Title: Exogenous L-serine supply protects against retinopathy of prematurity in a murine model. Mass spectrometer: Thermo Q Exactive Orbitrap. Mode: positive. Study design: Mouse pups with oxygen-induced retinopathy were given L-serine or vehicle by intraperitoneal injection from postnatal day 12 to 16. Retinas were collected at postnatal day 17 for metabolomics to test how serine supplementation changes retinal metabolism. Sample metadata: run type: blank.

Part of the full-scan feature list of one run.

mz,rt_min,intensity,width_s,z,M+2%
74.0856,20.49,1.2e4,15,-,-
146.9482,20.49,1.0e4,15,-,-
133.1247,20.49,8.0e3,15,-,-
191.0727,20.49,7.1e3,14,-,-
282.0510,20.54,6.9e3,69,-,-
217.9494,20.58,7.2e3,28,-,-
198.9703,20.58,7.1e3,55,-,-
213.1590,20.61,8.7e3,214,-,-
158.9215,20.61,6.4e3,55,-,-
417.8645,20.63,1.3e4,11,-,-
290.8668,20.63,7.5e3,98,-,-
316.2837,20.63,6.6e3,69,-,-
380.9157,20.67,6.2e3,64,-,-
96.9576,20.74,3.5e4,275,-,-
78.3675,20.74,6.7e3,19,-,-
338.8689,20.77,8.1e3,82,-,-
88.4702,20.77,6.3e3,157,-,-
74.0853,20.81,1.3e4,79,-,-
125.0902,20.81,6.1e3,50,-,-
105.9536,20.84,3.7e4,15,-,-
298.9293,20.84,7.7e3,128,-,-
251.1762,20.84,6.2e3,10,-,-
356.8792,20.84,6.0e3,44,-,-
95.0607,20.86,1.5e4,57,-,-
122.0712,20.86,7.0e3,46,-,-
380.8572,20.91,7.4e3,44,-,-
304.2472,20.91,6.6e3,51,-,-
164.9950,20.93,1.1e4,58,-,-
144.9501,20.95,2.4e4,22,-,-
112.0870,20.95,1.9e4,46,-,-
145.0143,20.95,1.4e4,7,-,-
146.9474,20.95,1.2e4,55,-,-
156.1015,20.95,6.4e3,29,-,-
238.9627,21.02,6.7e3,66,-,-
402.8977,21.02,6.5e3,43,-,-
200.0730,21.02,6.0e3,32,-,-
137.9835,21.04,1.6e4,189,-,-
251.0312,21.04,1.1e4,54,-,-
73.0653,21.04,7.6e3,87,-,-
388.3409,21.07,9.7e3,147,-,-
